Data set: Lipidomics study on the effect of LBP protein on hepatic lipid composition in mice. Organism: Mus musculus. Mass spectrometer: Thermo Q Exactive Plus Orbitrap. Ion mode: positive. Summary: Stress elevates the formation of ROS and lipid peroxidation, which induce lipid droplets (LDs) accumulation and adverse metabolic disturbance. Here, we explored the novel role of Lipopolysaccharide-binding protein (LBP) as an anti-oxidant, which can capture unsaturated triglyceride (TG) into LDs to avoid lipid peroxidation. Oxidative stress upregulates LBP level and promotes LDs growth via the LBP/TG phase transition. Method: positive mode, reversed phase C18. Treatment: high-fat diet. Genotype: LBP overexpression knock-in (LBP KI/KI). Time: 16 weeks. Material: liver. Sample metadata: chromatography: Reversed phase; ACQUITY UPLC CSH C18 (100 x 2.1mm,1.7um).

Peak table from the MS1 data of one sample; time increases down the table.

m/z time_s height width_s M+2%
609.456 756 1.1e5 57 -
698.259 758 2.1e5 5 -
782.655 758 1.7e5 7 -
699.259 758 1.5e5 5 -
550.632 760 8.7e4 7 -
669.547 762 1.7e6 8 11
664.592 762 1.0e6 8 -
685.522 762 5.5e5 8 14
774.606 763 4.8e5 7 14
494.532 763 4.7e5 7 -
874.791 763 1.8e5 6 -
796.587 763 1.8e5 6 -
642.584 765 1.3e6 7 -
620.602 765 9.9e5 6 -
602.591 765 4.2e5 6 -
616.568 767 2.5e6 7 9
594.586 767 1.5e6 7 -
576.575 767 7.8e5 7 -
632.542 767 2.0e5 7 -
792.675 767 8.1e4 6 -
463.451 769 1.4e6 7 -
832.669 769 6.4e5 7 -
810.688 769 3.2e5 6 -
815.705 770 3.4e5 7 -
837.686 770 9.3e4 6 -
668.600 771 1.1e6 6 11
646.617 771 7.1e5 6 12
628.606 771 2.4e5 7 -
693.547 771 1.1e5 6 -
757.600 773 1.6e5 14 -
806.653 774 1.9e6 7 14
784.671 774 1.0e6 7 15
642.584 776 9.9e5 6 -
620.602 776 5.5e5 6 -
789.689 776 4.8e5 7 16
752.645 776 1.2e5 14 -
811.671 776 1.2e5 6 -
603.595 776 1.1e5 6 -
669.547 777 9.4e5 7 -
269.227 777 3.0e5 7 -
664.593 779 4.9e5 7 -
685.521 779 3.3e5 7 -
827.706 779 1.3e5 7 -
783.615 779 1.2e5 13 -
685.440 780 8.4e4 31 -
823.671 783 2.0e6 7 13
876.806 783 1.2e6 6 -
874.790 783 8.0e5 7 -
852.806 783 3.9e5 6 -
850.790 783 3.0e5 11 -
824.772 783 2.7e5 6 -
833.715 783 2.5e5 7 -
880.837 783 2.4e5 8 -
631.532 783 2.0e5 7 -
881.763 783 1.7e5 6 -
695.563 783 1.3e5 7 -
879.747 783 1.2e5 10 -
690.608 783 9.5e4 6 -
891.658 784 4.0e5 8 -
745.599 784 3.3e5 13 -
959.647 784 1.7e5 7 -
740.644 785 2.0e5 11 -
657.547 785 1.3e5 6 -
817.220 787 3.3e5 5 -
232.909 787 1.1e5 26 -
789.591 787 9.9e4 12 -
351.254 787 9.9e4 82 -
782.574 787 9.9e4 14 -
225.186 787 9.7e4 29 -
345.941 787 9.5e4 66 -
344.244 787 9.3e4 75 -
339.906 787 9.2e4 79 -
312.890 787 9.1e4 54 -
476.309 787 8.9e4 36 -
285.171 787 8.5e4 141 -
446.350 787 7.7e4 63 -
771.615 788 1.8e6 14 14
766.659 788 1.4e6 14 20
208.058 788 1.3e6 5 -
874.268 788 1.1e6 7 63
208.308 788 1.1e6 5 -
208.557 788 9.2e5 5 -
208.064 788 7.4e5 7 -
873.271 788 7.0e5 7 -
208.314 788 5.8e5 5 -
834.149 788 5.5e5 5 -
787.588 788 4.9e5 15 -
208.564 788 4.9e5 5 -
1294.369 788 3.7e5 4 -
818.222 788 3.1e5 5 -
1297.367 788 3.1e5 7 -
268.979 788 2.3e5 5 -
301.544 788 1.7e5 8 -
358.260 788 1.7e5 11 -
385.297 788 1.6e5 29 -
272.946 788 1.4e5 238 -
201.113 788 1.3e5 8 -
626.540 788 1.2e5 26 -
226.181 788 1.2e5 10 -
414.870 788 1.2e5 29 -
331.162 788 1.1e5 45 -
295.192 788 1.1e5 18 -
385.338 788 1.1e5 97 -
544.460 788 9.8e4 11 -
315.182 788 9.5e4 14 -
275.279 788 9.3e4 21 -
418.882 788 9.0e4 25 -
222.150 788 8.9e4 164 -
453.360 788 8.4e4 14 -
350.894 788 8.4e4 61 -
614.185 788 7.7e4 83 -
794.691 790 4.0e5 14 22
380.216 790 1.9e5 15 -
831.673 790 1.6e5 14 -
264.197 790 1.4e5 10 -
344.229 790 1.3e5 15 -
573.903 790 1.3e5 8 -
496.423 790 1.2e5 194 -
434.854 790 1.2e5 104 -
273.134 790 1.0e5 19 -
357.302 790 1.0e5 24 -
654.571 790 1.0e5 31 -
269.139 790 9.8e4 224 -
251.238 790 9.2e4 39 -
236.908 790 9.1e4 10 -
550.847 790 8.8e4 14 -
276.109 790 8.4e4 11 -
204.124 790 8.4e4 56 -
278.249 790 8.2e4 17 -
593.601 791 1.2e5 10 -
340.932 791 1.1e5 12 -
430.842 791 8.6e4 23 -
221.118 791 8.2e4 132 -
313.202 791 8.0e4 147 -
788.591 793 2.8e5 14 -
792.676 795 5.1e5 11 -
808.681 795 1.2e5 5 -
688.626 795 9.4e4 7 -
493.391 795 8.5e4 14 -
797.631 797 6.4e5 13 18
656.600 797 5.3e5 7 -
634.617 797 3.3e5 7 -
813.605 797 1.9e5 14 -
624.633 797 1.7e5 22 -
609.670 798 6.6e5 5 -
595.654 798 6.3e5 5 -
530.530 798 5.9e5 5 -
566.601 798 5.1e5 5 -
567.599 798 3.6e5 5 -
552.586 798 2.3e5 7 -
640.628 798 1.3e5 7 -
546.505 798 1.2e5 5 -
669.547 798 1.1e5 5 -
630.584 802 6.6e5 7 -
548.543 802 5.6e5 7 -
608.602 802 4.1e5 7 -
590.591 802 1.7e5 6 -
773.360 805 8.2e4 6 -
820.668 806 4.5e5 7 -
798.686 806 2.4e5 7 -
803.704 808 1.4e5 7 -
656.600 809 2.5e5 6 -
687.517 809 1.1e5 6 -
749.552 810 9.3e5 6 23
744.597 810 6.0e5 7 -
635.505 810 3.2e5 10 -
727.570 810 3.0e5 6 -
772.628 810 2.4e5 7 -
765.526 810 2.2e5 6 -
579.538 810 1.1e5 13 -
974.756 810 1.0e5 6 -
619.531 812 1.4e6 8 11
876.806 812 7.9e5 4 -
874.790 812 4.2e5 4 -
850.790 812 1.9e5 8 -
881.762 812 1.8e5 7 -
853.809 812 1.8e5 7 -
880.836 812 1.7e5 6 -
614.575 812 1.3e5 13 -
879.746 812 1.1e5 10 -
772.279 813 2.2e5 6 -
774.277 813 1.1e5 6 -
671.563 815 2.4e6 6 10
666.607 815 8.6e5 7 -
905.674 815 6.2e5 7 -
687.538 815 6.0e5 6 -
973.663 815 2.5e5 7 -
713.534 815 1.7e5 7 -
895.646 815 1.5e5 7 -
899.657 815 1.4e5 7 -
915.629 815 1.4e5 7 -
203.923 815 1.2e5 7 -
1041.650 815 1.2e5 7 -
853.661 815 1.0e5 6 -
739.550 815 9.2e4 6 -
967.645 815 8.7e4 7 -
605.554 815 8.0e4 7 -
661.521 816 7.3e5 7 -
640.591 816 5.6e5 7 -
811.647 816 2.2e5 7 -
806.692 816 9.9e4 5 -
697.579 824 1.1e5 7 -
1368.390 826 1.9e5 6 -
630.622 829 2.1e6 6 11
686.589 829 6.3e5 6 15
749.754 829 2.6e5 6 -
735.738 829 2.2e5 6 -
692.670 829 1.8e5 6 -
706.686 829 1.7e5 6 -
707.684 829 1.5e5 6 -
876.806 830 4.5e5 6 -
799.647 830 1.4e5 10 -
522.563 831 3.6e5 7 -
221.155 831 8.0e4 42 -
660.573 833 6.5e5 7 -
709.721 833 3.0e5 5 -
723.739 833 2.5e5 5 -
712.587 833 1.6e5 5 -
307.228 833 8.1e4 99 -
947.290 834 1.1e6 9 -
288.923 834 9.4e5 170 -
304.896 834 4.1e5 174 -
829.720 834 2.9e5 8 -
424.899 834 2.5e5 149 -
498.904 834 1.0e5 160 -
488.361 834 9.7e4 57 -
260.150 834 9.1e4 99 -
948.289 835 1.6e6 9 56
226.562 835 1.0e6 5 -
226.812 835 9.1e5 5 -
227.062 835 8.2e5 5 -
834.684 835 8.1e5 7 -
226.569 835 6.2e5 5 -
226.819 835 5.5e5 5 -
812.699 835 4.5e5 7 -
227.069 835 4.4e5 5 -
893.237 835 3.2e5 5 -
891.239 835 2.8e5 5 -
892.240 835 2.6e5 7 -
268.979 835 1.7e5 5 -
345.899 835 1.6e5 169 -
277.911 835 1.5e5 142 -
363.945 835 1.5e5 8 -
492.887 835 1.4e5 121 -
294.867 835 1.4e5 109 -
294.940 835 1.4e5 104 -
279.197 835 1.4e5 30 -
209.118 835 1.3e5 116 -
316.250 835 1.2e5 48 -
329.326 835 1.2e5 45 -
202.108 835 1.1e5 11 -
227.165 835 1.1e5 25 -
255.124 835 1.0e5 28 -
268.200 835 1.0e5 43 -
500.397 835 9.8e4 73 -
404.303 835 9.6e4 100 -
408.921 835 9.1e4 21 -
299.187 835 8.6e4 76 -
249.150 835 8.2e4 51 -
439.383 835 7.9e4 47 -
584.476 835 7.8e4 79 -
216.161 835 7.8e4 80 -
305.176 835 7.7e4 65 -
226.953 837 1.0e6 171 -
301.544 837 3.1e5 5 -
278.895 837 2.3e5 105 -
430.916 837 2.0e5 163 -
325.202 837 1.5e5 11 -
223.134 837 1.3e5 15 -
373.296 837 1.3e5 11 -
227.202 837 1.2e5 29 -
505.395 837 1.1e5 16 -
532.423 837 1.1e5 199 -
418.319 837 1.1e5 15 -
360.276 837 1.1e5 34 -
366.866 837 1.0e5 90 -
293.176 837 1.0e5 12 -
295.265 837 1.0e5 9 -
219.139 837 9.0e4 52 -
537.169 837 8.9e4 20 -
360.992 837 8.8e4 28 -
294.216 837 8.2e4 84 -
273.186 837 8.0e4 22 -
876.805 838 3.8e5 7 -
874.789 838 2.3e5 14 -
817.718 838 2.0e5 6 -
476.309 838 8.1e4 71 -
352.899 839 9.9e4 106 -
626.594 841 3.8e5 7 -
656.586 842 1.7e5 40 -
661.542 844 8.2e4 8 -
773.631 845 3.3e5 8 -
829.722 845 3.0e5 7 -
768.675 845 1.8e5 10 -
682.602 845 1.0e5 11 -
851.704 845 8.6e4 8 -
687.558 845 7.7e4 10 -
524.462 846 1.2e6 8 11
213.165 846 2.8e5 7 -
799.647 846 2.4e5 12 -
201.165 846 2.0e5 5 -
794.692 846 1.3e5 14 -
436.344 846 1.1e5 8 -
268.220 846 1.0e5 5 -
815.621 846 7.7e4 8 -
672.631 850 2.7e5 7 -
650.649 850 2.5e5 7 -
658.616 853 3.0e5 7 -
795.694 853 8.1e4 14 -
814.676 854 1.9e6 7 18
835.605 854 9.8e5 7 20
819.630 854 7.3e5 7 17
817.615 854 5.3e5 7 -
624.633 854 3.6e5 7 -
646.615 854 3.0e5 7 -
833.589 854 2.0e5 7 -
877.809 857 1.8e5 6 -
867.710 859 8.5e4 18 -
1444.410 860 2.4e5 6 -
668.660 860 1.5e5 7 -
909.721 861 1.8e5 17 -
904.765 861 1.4e5 17 -
690.641 861 1.2e5 6 -
594.633 863 3.3e5 7 -
595.631 863 2.4e5 7 -
846.298 863 1.6e5 6 -
636.633 864 1.9e6 7 11
618.622 864 8.2e5 7 -
637.701 864 5.7e5 7 -
623.685 864 5.4e5 7 -
558.561 864 4.2e5 7 -
674.589 864 2.3e5 6 -
494.532 864 2.1e5 6 -
580.617 864 1.9e5 6 -
876.806 867 2.0e6 6 -
874.791 867 1.2e6 6 -
852.806 867 6.0e5 6 -
850.790 867 4.6e5 6 -
880.837 867 3.1e5 6 -
576.575 867 2.2e5 6 -
881.763 867 2.0e5 7 -
879.747 867 1.4e5 7 -
858.764 867 7.7e4 33 -
482.956 870 5.7e5 6 -
647.562 871 8.7e5 7 -
663.537 873 1.9e5 7 -
699.594 873 1.7e5 6 -
673.578 875 3.8e5 4 -
362.928 875 1.8e5 163 -
246.171 875 7.9e4 59 -
271.155 875 7.8e4 139 -
1022.309 877 2.4e6 7 68
245.317 877 1.1e6 6 -
245.067 877 1.0e6 7 -
245.567 877 9.8e5 6 -
245.075 877 6.2e5 6 -
245.325 877 6.1e5 6 -
245.816 877 5.7e5 6 -
245.575 877 5.5e5 6 -
965.257 877 3.0e5 7 -
1001.214 877 2.8e5 7 -
281.176 877 1.2e5 217 -
482.858 877 1.1e5 13 -
201.113 877 1.0e5 30 -
226.181 877 1.0e5 35 -
283.177 877 8.6e4 55 -
260.187 877 8.4e4 11 -
207.103 877 8.4e4 69 -
259.119 877 8.2e4 50 -
387.328 877 7.8e4 37 -
1021.310 878 1.5e6 7 -
413.268 878 2.5e5 159 -
229.108 878 1.7e5 11 -
343.250 878 1.5e5 53 -
344.229 878 1.3e5 11 -
476.361 878 1.3e5 11 -
397.312 878 1.3e5 14 -
413.887 878 1.2e5 15 -
381.317 878 1.2e5 33 -
280.892 878 1.1e5 14 -
225.150 878 1.1e5 35 -
446.350 878 1.1e5 32 -
230.140 878 9.9e4 21 -
261.067 878 9.5e4 52 -
263.165 878 9.2e4 29 -
225.210 878 9.1e4 25 -
486.382 878 8.7e4 21 -
453.360 878 8.0e4 11 -
214.254 878 8.0e4 69 -
301.547 880 4.2e5 11 -
440.871 880 1.8e5 106 -
269.176 880 1.6e5 26 -
261.132 880 1.4e5 11 -
228.270 880 1.4e5 15 -
247.170 880 1.1e5 24 -
218.921 880 1.1e5 148 -
441.300 880 1.0e5 40 -
243.943 880 9.8e4 71 -
290.270 880 8.6e4 67 -
638.648 884 1.1e5 6 -
